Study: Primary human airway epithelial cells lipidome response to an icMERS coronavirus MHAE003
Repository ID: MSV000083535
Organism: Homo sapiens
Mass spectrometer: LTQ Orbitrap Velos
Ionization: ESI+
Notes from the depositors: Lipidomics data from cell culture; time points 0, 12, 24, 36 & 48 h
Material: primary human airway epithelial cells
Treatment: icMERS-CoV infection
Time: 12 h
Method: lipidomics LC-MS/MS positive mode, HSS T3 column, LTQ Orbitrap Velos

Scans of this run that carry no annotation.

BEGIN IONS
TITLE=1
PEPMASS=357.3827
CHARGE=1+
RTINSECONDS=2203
155.963 127
186.939 45
226.953 26
257.277 33
268.314 52
269.151 72
299.363 60
311.814 187
313.709 254
314.828 47
323.297 46
339.419 999
340.289 135
341.139 63
END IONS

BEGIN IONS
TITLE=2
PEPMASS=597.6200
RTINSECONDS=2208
201.145 49
251.133 101
341.223 88
383.438 64
475.506 83
487.444 249
489.475 404
505.492 373
579.525 999
580.525 45
END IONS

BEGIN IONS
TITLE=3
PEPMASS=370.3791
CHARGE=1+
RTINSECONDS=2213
95.134 22
129.162 45
147.099 47
195.109 72
203.228 32
241.209 80
245.274 33
259.243 225
287.325 27
295.140 38
311.323 46
329.166 392
330.252 31
353.385 563
355.168 999
355.772 60
END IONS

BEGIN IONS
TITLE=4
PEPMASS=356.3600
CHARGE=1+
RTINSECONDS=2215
104.088 505
104.959 95
175.143 81
227.247 97
257.310 63
267.203 275
268.092 357
269.252 111
270.306 114
284.302 101
293.158 137
295.360 139
297.345 74
298.352 119
320.316 89
326.401 121
339.337 999
340.137 85
END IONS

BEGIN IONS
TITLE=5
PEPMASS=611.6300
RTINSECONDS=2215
149.044 384
167.055 162
221.083 413
222.084 172
239.094 289
240.096 92
281.050 151
282.052 110
285.009 565
286.009 370
299.061 287
300.060 192
355.068 846
356.069 999
357.066 174
401.984 140
416.038 121
419.994 116
END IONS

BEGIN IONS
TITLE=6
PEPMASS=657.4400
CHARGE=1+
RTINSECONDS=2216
106.913 506
109.101 999
147.112 438
190.042 493
234.849 505
260.850 503
307.099 438
514.898 441
529.591 614
610.643 506
END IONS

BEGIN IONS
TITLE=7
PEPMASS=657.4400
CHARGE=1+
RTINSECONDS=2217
383.441 126
387.402 204
485.402 147
537.798 367
539.045 116
555.660 148
559.680 185
572.153 242
583.683 119
597.492 366
598.711 403
599.744 203
611.810 138
621.666 151
622.733 235
638.856 253
639.842 999
640.721 416
END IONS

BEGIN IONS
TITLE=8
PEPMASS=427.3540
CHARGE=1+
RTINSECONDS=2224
111.140 41
129.110 109
203.179 45
245.167 57
287.219 194
297.313 63
313.363 53
315.274 302
327.357 394
328.379 43
342.274 35
343.341 58
345.389 41
369.411 88
371.438 296
383.332 34
409.491 999
410.365 272
END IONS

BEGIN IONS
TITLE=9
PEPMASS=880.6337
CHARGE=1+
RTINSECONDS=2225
111.044 29
171.137 177
227.200 999
283.262 178
END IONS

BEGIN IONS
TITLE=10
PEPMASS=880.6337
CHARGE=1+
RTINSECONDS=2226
227.264 999
283.355 234
862.742 39
863.818 139
END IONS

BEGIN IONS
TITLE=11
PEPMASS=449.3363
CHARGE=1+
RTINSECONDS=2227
165.212 39
179.217 23
193.220 25
295.251 23
364.676 27
390.650 27
404.494 27
413.469 87
414.161 21
419.713 144
430.679 71
431.654 999
433.355 35
447.540 28
END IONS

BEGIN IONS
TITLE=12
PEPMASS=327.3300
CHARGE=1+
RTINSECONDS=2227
130.829 73
133.157 88
161.170 149
175.178 48
180.812 89
201.912 70
227.243 88
251.208 999
259.257 157
270.284 54
276.908 126
END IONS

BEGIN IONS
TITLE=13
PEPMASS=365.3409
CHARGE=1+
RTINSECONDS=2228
95.085 503
97.101 319
109.101 845
111.117 263
113.060 999
123.080 324
123.117 771
127.075 323
137.096 388
137.132 620
141.091 266
151.111 267
151.148 471
155.106 315
165.163 263
294.278 249
347.329 241
365.337 627
END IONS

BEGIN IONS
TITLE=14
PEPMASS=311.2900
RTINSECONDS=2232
107.138 359
127.120 443
129.171 555
139.149 532
147.068 390
156.144 493
163.203 563
165.112 999
253.137 515
END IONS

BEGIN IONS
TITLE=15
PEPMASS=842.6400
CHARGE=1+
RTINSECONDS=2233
184.073 24
199.169 22
227.200 999
228.203 644
229.206 172
END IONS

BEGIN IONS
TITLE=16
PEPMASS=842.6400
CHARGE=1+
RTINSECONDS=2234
227.231 999
228.213 766
229.209 253
229.996 24
359.423 25
360.399 42
361.386 23
656.825 24
657.845 495
701.820 52
728.758 22
755.806 33
757.945 28
782.973 23
784.867 24
808.911 36
824.727 191
825.791 126
END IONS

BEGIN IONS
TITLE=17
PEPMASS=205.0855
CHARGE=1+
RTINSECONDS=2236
81.011 102
109.132 235
118.922 135
125.166 64
131.918 56
149.076 999
163.180 275
164.107 39
175.178 36
177.142 75
END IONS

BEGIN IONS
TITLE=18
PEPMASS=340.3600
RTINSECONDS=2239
123.142 188
209.190 365
238.884 573
240.062 662
247.280 254
297.359 999
314.220 233
324.860 924
END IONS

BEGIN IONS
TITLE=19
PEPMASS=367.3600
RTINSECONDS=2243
83.110 53
97.131 98
111.145 97
123.112 121
125.157 113
137.151 126
139.169 44
149.166 145
151.147 79
153.150 58
165.129 49
177.200 76
205.233 72
233.284 74
255.280 55
269.311 55
297.362 56
349.430 999
END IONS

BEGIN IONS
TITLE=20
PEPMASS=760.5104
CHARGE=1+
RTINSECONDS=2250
184.177 999
281.179 62
282.162 27
283.203 25
429.257 32
430.358 24
431.303 35
503.319 33
504.403 35
505.309 81
575.771 159
675.635 27
700.955 24
701.858 55
724.964 25
726.744 26
742.739 225
743.802 59
END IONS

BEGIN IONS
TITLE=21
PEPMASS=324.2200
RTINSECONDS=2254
128.170 75
171.102 89
223.272 68
224.277 71
238.217 101
239.153 91
255.230 76
265.307 151
276.112 60
279.251 999
280.306 151
296.677 60
END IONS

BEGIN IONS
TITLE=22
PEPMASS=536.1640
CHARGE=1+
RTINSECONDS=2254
149.044 500
167.055 173
221.084 95
223.063 93
225.042 27
239.094 65
281.050 539
299.061 999
326.963 29
341.017 68
344.975 214
355.069 20
359.027 150
415.035 444
503.105 21
END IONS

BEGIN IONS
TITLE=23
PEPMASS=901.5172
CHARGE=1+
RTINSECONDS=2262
575.615 385
641.729 999
707.819 45
714.756 52
716.221 87
717.028 340
781.669 121
810.880 49
813.955 74
816.747 141
825.813 49
837.861 70
841.210 61
841.824 112
865.534 96
868.023 66
883.699 257
884.739 111
END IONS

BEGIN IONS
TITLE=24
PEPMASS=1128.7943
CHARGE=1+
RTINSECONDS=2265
255.276 999
271.310 35
359.401 37
559.486 21
857.960 25
1111.323 82
1112.153 325
END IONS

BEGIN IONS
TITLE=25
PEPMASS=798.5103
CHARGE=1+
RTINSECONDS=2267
184.134 724
390.480 193
409.498 128
532.569 91
613.944 75
615.797 112
638.742 77
657.766 330
713.731 132
738.815 88
739.811 415
740.893 147
756.087 103
762.888 223
764.860 435
779.935 76
780.802 999
781.817 75
END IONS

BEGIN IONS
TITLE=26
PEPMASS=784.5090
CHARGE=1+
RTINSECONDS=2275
184.145 723
208.102 126
459.494 256
599.773 342
600.752 133
601.829 122
643.957 169
654.664 260
686.968 229
697.770 253
707.727 231
724.564 999
725.761 966
726.872 222
748.783 219
765.901 117
766.874 821
767.755 195
END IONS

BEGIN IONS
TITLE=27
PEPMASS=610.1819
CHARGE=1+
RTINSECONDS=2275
146.981 147
149.045 408
167.055 174
221.084 502
225.042 77
239.094 293
266.998 45
268.978 44
281.051 243
285.009 999
299.061 465
344.975 162
355.069 959
359.028 29
400.984 205
415.035 84
418.995 202
486.427 209
END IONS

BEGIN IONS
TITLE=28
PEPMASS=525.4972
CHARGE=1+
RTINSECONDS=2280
99.880 136
123.116 231
125.014 117
139.074 121
158.937 116
184.072 180
197.114 292
198.900 133
231.881 137
255.120 999
302.727 120
331.926 210
332.938 220
355.926 456
360.223 144
477.895 167
500.671 123
525.492 461
END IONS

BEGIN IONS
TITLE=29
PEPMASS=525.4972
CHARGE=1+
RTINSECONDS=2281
427.435 74
437.473 60
440.162 72
441.393 138
451.525 74
461.758 89
462.685 73
464.752 50
465.444 218
466.501 98
469.480 67
479.514 68
480.586 139
483.435 75
489.574 68
507.524 999
508.475 509
509.240 172
END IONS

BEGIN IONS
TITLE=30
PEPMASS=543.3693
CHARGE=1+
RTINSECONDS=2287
298.342 62
337.413 63
375.437 69
458.188 97
462.717 77
469.537 123
483.387 138
485.535 130
486.539 51
487.529 395
497.780 129
498.538 260
499.424 48
507.692 61
508.595 260
524.790 445
525.613 999
526.558 429
END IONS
